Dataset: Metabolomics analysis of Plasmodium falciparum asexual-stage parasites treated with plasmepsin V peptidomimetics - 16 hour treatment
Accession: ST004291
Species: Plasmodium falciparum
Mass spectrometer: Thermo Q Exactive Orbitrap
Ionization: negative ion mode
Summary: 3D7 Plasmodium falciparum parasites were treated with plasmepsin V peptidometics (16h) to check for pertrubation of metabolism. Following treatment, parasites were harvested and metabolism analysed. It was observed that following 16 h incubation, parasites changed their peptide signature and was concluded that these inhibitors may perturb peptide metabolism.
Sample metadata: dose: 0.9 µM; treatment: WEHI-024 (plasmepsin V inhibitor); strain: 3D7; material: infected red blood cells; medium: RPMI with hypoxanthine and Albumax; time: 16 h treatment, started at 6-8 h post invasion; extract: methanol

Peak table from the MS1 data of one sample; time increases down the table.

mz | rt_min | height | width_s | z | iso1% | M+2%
772.747 | 1.10 | 7.9e4 | 10 | - | - | -
188.910 | 1.14 | 1.0e5 | 5 | - | - | -
188.962 | 1.14 | 9.1e4 | 7 | - | - | -
833.745 | 1.15 | 1.1e5 | 27 | - | - | -
599.834 | 1.15 | 8.7e4 | 5 | - | - | -
294.869 | 1.15 | 6.4e4 | 5 | - | - | -
853.757 | 1.15 | 6.1e4 | 8 | - | - | -
580.814 | 1.17 | 8.0e4 | 7 | - | - | -
710.119 | 1.17 | 6.6e4 | 8 | - | - | -
228.908 | 1.18 | 9.4e4 | 7 | - | - | -
100.978 | 1.18 | 7.0e4 | 22 | - | - | -
860.382 | 1.18 | 6.8e4 | 7 | - | - | -
648.119 | 1.20 | 9.7e4 | 7 | - | - | -
898.211 | 1.20 | 9.0e4 | 8 | - | - | -
739.763 | 1.20 | 7.8e4 | 10 | - | - | -
180.926 | 1.20 | 5.3e4 | 8 | - | - | -
838.060 | 1.22 | 1.5e5 | 12 | - | - | -
221.155 | 1.22 | 6.6e4 | 13 | - | - | -
939.706 | 1.23 | 9.0e4 | 9 | - | - | -
100.993 | 1.23 | 7.4e4 | 5 | - | - | -
683.819 | 1.23 | 7.3e4 | 7 | - | - | -
294.938 | 1.23 | 6.3e4 | 7 | - | - | -
878.211 | 1.23 | 5.5e4 | 7 | - | - | -
789.786 | 1.25 | 1.0e5 | 5 | - | - | -
122.977 | 1.25 | 8.6e4 | 11 | - | - | -
548.826 | 1.25 | 6.5e4 | 13 | - | - | -
188.911 | 1.26 | 7.7e4 | 8 | - | - | -
1037.658 | 1.26 | 7.7e4 | 23 | - | - | -
652.790 | 1.26 | 7.4e4 | 13 | - | - | -
228.894 | 1.26 | 7.0e4 | 7 | - | - | -
228.901 | 1.26 | 6.7e4 | 19 | - | - | -
875.737 | 1.26 | 5.8e4 | 6 | - | - | -
874.049 | 1.26 | 5.4e4 | 9 | - | - | -
193.123 | 1.26 | 5.2e4 | 16 | - | - | -
188.916 | 1.28 | 8.5e4 | 14 | - | - | -
719.766 | 1.30 | 9.6e4 | 21 | - | - | -
826.732 | 1.30 | 8.4e4 | 10 | - | - | -
228.977 | 1.30 | 7.7e4 | 8 | - | - | -
122.952 | 1.30 | 7.6e4 | 7 | - | - | -
100.999 | 1.30 | 6.9e4 | 8 | - | - | -
122.986 | 1.30 | 6.7e4 | 8 | - | - | -
972.686 | 1.30 | 6.0e4 | 20 | - | - | -
686.281 | 1.31 | 1.3e5 | 12 | - | - | -
188.907 | 1.31 | 1.2e5 | 13 | - | - | -
188.973 | 1.31 | 9.4e4 | 8 | - | - | -
100.974 | 1.31 | 7.4e4 | 7 | - | - | -
683.774 | 1.31 | 6.5e4 | 14 | - | - | -
723.459 | 1.31 | 6.1e4 | 8 | - | - | -
228.913 | 1.31 | 5.3e4 | 4 | - | - | -
100.997 | 1.33 | 9.0e4 | 14 | - | - | -
825.229 | 1.33 | 9.0e4 | 6 | - | - | -
1001.334 | 1.33 | 8.5e4 | 18 | - | - | -
762.485 | 1.33 | 7.7e4 | 13 | - | - | -
919.703 | 1.33 | 7.5e4 | 7 | - | - | -
825.061 | 1.33 | 5.5e4 | 12 | - | - | -
767.416 | 1.34 | 1.7e5 | 38 | - | - | -
188.968 | 1.34 | 1.3e5 | 14 | - | - | -
855.728 | 1.34 | 1.2e5 | 18 | - | - | -
228.970 | 1.34 | 1.1e5 | 17 | - | - | -
122.983 | 1.34 | 8.4e4 | 13 | - | - | -
738.116 | 1.34 | 7.7e4 | 16 | - | - | -
100.979 | 1.34 | 7.0e4 | 12 | - | - | -
381.203 | 1.36 | 8.5e4 | 8 | - | - | -
122.958 | 1.36 | 7.5e4 | 21 | - | - | -
864.740 | 1.36 | 7.4e4 | 8 | - | - | -
783.465 | 1.36 | 5.3e4 | 10 | - | - | -
906.737 | 1.39 | 7.6e4 | 12 | - | - | -
845.230 | 1.39 | 7.4e4 | 17 | - | - | -
212.075 | 1.39 | 5.6e4 | 6 | - | - | -
694.808 | 1.41 | 1.1e5 | 23 | - | - | -
769.772 | 1.41 | 1.1e5 | 4 | - | - | -
1085.309 | 1.41 | 7.0e4 | 19 | - | - | -
700.483 | 1.41 | 6.1e4 | 7 | - | - | -
228.888 | 1.42 | 8.8e4 | 4 | - | - | -
732.429 | 1.42 | 7.1e4 | 6 | - | - | -
420.878 | 1.44 | 6.5e4 | 7 | - | - | -
1049.986 | 1.44 | 6.1e4 | 7 | - | - | -
663.807 | 1.46 | 1.3e5 | 27 | - | - | -
206.047 | 1.46 | 7.2e4 | 16 | - | - | -
684.110 | 1.46 | 6.1e4 | 12 | - | - | -
992.691 | 1.46 | 5.6e4 | 14 | - | - | -
931.194 | 1.47 | 7.5e4 | 13 | - | - | -
864.726 | 1.47 | 6.9e4 | 8 | - | - | -
904.764 | 1.47 | 6.3e4 | 11 | - | - | -
886.730 | 1.49 | 1.1e5 | 8 | - | - | -
725.810 | 1.49 | 5.6e4 | 10 | - | - | -
864.740 | 1.50 | 1.1e5 | 4 | - | - | -
122.977 | 1.50 | 7.9e4 | 5 | - | - | -
100.973 | 1.50 | 7.5e4 | 4 | - | - | -
122.951 | 1.50 | 7.5e4 | 8 | - | - | -
294.938 | 1.50 | 6.4e4 | 16 | - | - | -
633.800 | 1.50 | 6.1e4 | 14 | - | - | -
694.808 | 1.52 | 9.5e4 | 6 | - | - | -
822.754 | 1.52 | 8.9e4 | 25 | - | - | -
641.826 | 1.52 | 7.7e4 | 8 | - | - | -
1056.656 | 1.52 | 6.7e4 | 7 | - | - | -
683.820 | 1.52 | 5.6e4 | 16 | - | - | -
94.981 | 1.54 | 1.8e5 | 12 | - | - | -
188.974 | 1.54 | 5.8e4 | 6 | - | - | -
716.790 | 1.55 | 1.1e5 | 18 | - | - | -
769.772 | 1.55 | 9.0e4 | 8 | - | - | -
754.420 | 1.55 | 8.2e4 | 6 | - | - | -
686.781 | 1.55 | 8.2e4 | 25 | - | - | -
719.265 | 1.57 | 1.5e5 | 6 | - | - | -
758.776 | 1.57 | 1.3e5 | 18 | - | - | -
1071.979 | 1.57 | 8.9e4 | 13 | - | - | -
1001.335 | 1.57 | 8.8e4 | 10 | - | - | -
895.369 | 1.58 | 1.1e5 | 10 | - | - | -
966.014 | 1.58 | 9.8e4 | 3 | - | - | -
96.970 | 1.58 | 6.5e4 | 9 | - | - | -
772.747 | 1.58 | 6.0e4 | 7 | - | - | -
121.030 | 1.58 | 5.5e4 | 17 | - | - | -
100.998 | 1.60 | 7.7e4 | 4 | - | - | -
560.818 | 1.60 | 5.3e4 | 28 | - | - | -
122.958 | 1.62 | 8.6e4 | 11 | - | - | -
100.979 | 1.62 | 7.8e4 | 9 | - | - | -
144.111 | 1.62 | 5.7e4 | 24 | - | - | -
228.908 | 1.63 | 1.1e5 | 16 | - | - | -
813.736 | 1.63 | 1.1e5 | 6 | - | - | -
752.769 | 1.63 | 8.2e4 | 16 | - | - | -
1120.631 | 1.63 | 8.1e4 | 20 | - | - | -
652.789 | 1.63 | 7.8e4 | 6 | - | - | -
548.826 | 1.63 | 7.1e4 | 5 | - | - | -
504.859 | 1.63 | 5.8e4 | 4 | - | - | -
746.758 | 1.65 | 9.7e4 | 8 | - | - | -
256.236 | 1.65 | 7.4e4 | 16 | - | - | -
164.964 | 1.65 | 5.9e4 | 7 | - | - | -
648.121 | 1.66 | 9.3e4 | 6 | - | - | -
188.968 | 1.68 | 1.1e5 | 9 | - | - | -
825.229 | 1.68 | 9.6e4 | 15 | - | - | -
792.245 | 1.68 | 8.5e4 | 7 | - | - | -
122.983 | 1.68 | 7.8e4 | 15 | - | - | -
873.382 | 1.70 | 1.5e5 | 8 | - | - | -
188.916 | 1.70 | 8.1e4 | 11 | - | - | -
233.103 | 1.70 | 8.1e4 | 17 | - | - | -
686.281 | 1.71 | 1.2e5 | 11 | - | - | -
817.399 | 1.73 | 6.8e4 | 35 | - | - | -
100.993 | 1.73 | 6.3e4 | 12 | - | - | -
1037.655 | 1.73 | 5.9e4 | 9 | - | - | -
739.434 | 1.73 | 5.4e4 | 16 | - | - | -
979.345 | 1.74 | 9.8e4 | 13 | - | - | -
683.773 | 1.74 | 9.2e4 | 12 | - | - | -
838.060 | 1.76 | 1.5e5 | 16 | - | - | -
652.818 | 1.76 | 8.7e4 | 8 | - | - | -
875.739 | 1.76 | 5.9e4 | 6 | - | - | -
790.076 | 1.76 | 5.4e4 | 14 | - | - | -
898.210 | 1.78 | 8.2e4 | 16 | - | - | -
792.748 | 1.78 | 6.3e4 | 9 | - | - | -
944.024 | 1.79 | 1.1e5 | 36 | - | - | -
700.484 | 1.79 | 6.4e4 | 14 | - | - | -
919.702 | 1.79 | 6.0e4 | 10 | - | - | -
860.050 | 1.81 | 1.5e5 | 23 | - | - | -
727.782 | 1.81 | 8.7e4 | 15 | - | - | -
838.394 | 1.81 | 6.7e4 | 11 | - | - | -
256.237 | 1.82 | 9.1e4 | 7 | - | - | -
719.098 | 1.84 | 6.9e4 | 10 | - | - | -
842.764 | 1.84 | 6.8e4 | 12 | - | - | -
188.911 | 1.86 | 1.2e5 | 8 | - | - | -
1142.618 | 1.86 | 1.2e5 | 26 | - | - | -
652.791 | 1.86 | 7.9e4 | 6 | - | - | -
1089.639 | 1.87 | 8.2e4 | 6 | - | - | -
719.765 | 1.89 | 1.0e5 | 39 | - | - | -
580.315 | 1.89 | 9.4e4 | 18 | - | - | -
112.986 | 1.89 | 8.9e4 | 12 | - | - | -
188.962 | 1.89 | 8.6e4 | 20 | - | - | -
100.979 | 1.89 | 8.3e4 | 20 | - | - | -
100.972 | 1.89 | 6.7e4 | 8 | - | - | -
932.694 | 1.89 | 6.1e4 | 20 | - | - | -
1056.652 | 1.90 | 6.4e4 | 7 | - | - | -
368.884 | 1.92 | 1.8e5 | 52 | - | - | -
508.836 | 1.92 | 9.1e4 | 14 | - | - | -
207.139 | 1.92 | 8.2e4 | 8 | - | - | -
825.063 | 1.92 | 6.7e4 | 7 | - | - | -
928.717 | 1.92 | 6.3e4 | 16 | - | - | -
103.413 | 1.92 | 5.7e4 | 9 | - | - | -
442.863 | 1.94 | 1.4e5 | 23 | - | - | -
557.843 | 1.94 | 1.1e5 | 11 | - | - | -
845.230 | 1.94 | 1.0e5 | 14 | - | - | -
495.841 | 1.94 | 9.9e4 | 7 | - | - | -
800.773 | 1.94 | 7.8e4 | 5 | - | - | -
227.202 | 1.94 | 6.8e4 | 6 | - | - | -
122.958 | 1.95 | 9.1e4 | 13 | - | - | -
767.752 | 1.95 | 8.3e4 | 11 | - | - | -
141.982 | 1.95 | 8.0e4 | 11 | - | - | -
860.384 | 1.95 | 6.7e4 | 10 | - | - | -
1107.295 | 1.95 | 6.0e4 | 10 | - | - | -
705.799 | 1.97 | 8.7e4 | 10 | - | - | -
633.298 | 1.98 | 7.9e4 | 6 | - | - | -
939.706 | 1.98 | 7.3e4 | 13 | - | - | -
724.775 | 1.98 | 7.2e4 | 13 | - | - | -
878.211 | 1.98 | 6.7e4 | 20 | - | - | -
758.777 | 2.02 | 1.4e5 | 9 | - | - | -
736.798 | 2.02 | 1.2e5 | 9 | - | - | -
769.772 | 2.02 | 1.1e5 | 16 | - | - | -
188.968 | 2.02 | 9.5e4 | 7 | - | - | -
100.979 | 2.02 | 8.3e4 | 5 | - | - | -
294.869 | 2.02 | 7.4e4 | 6 | - | - | -
122.958 | 2.02 | 7.4e4 | 9 | - | - | -
898.210 | 2.02 | 7.0e4 | 12 | - | - | -
524.869 | 2.02 | 6.8e4 | 8 | - | - | -
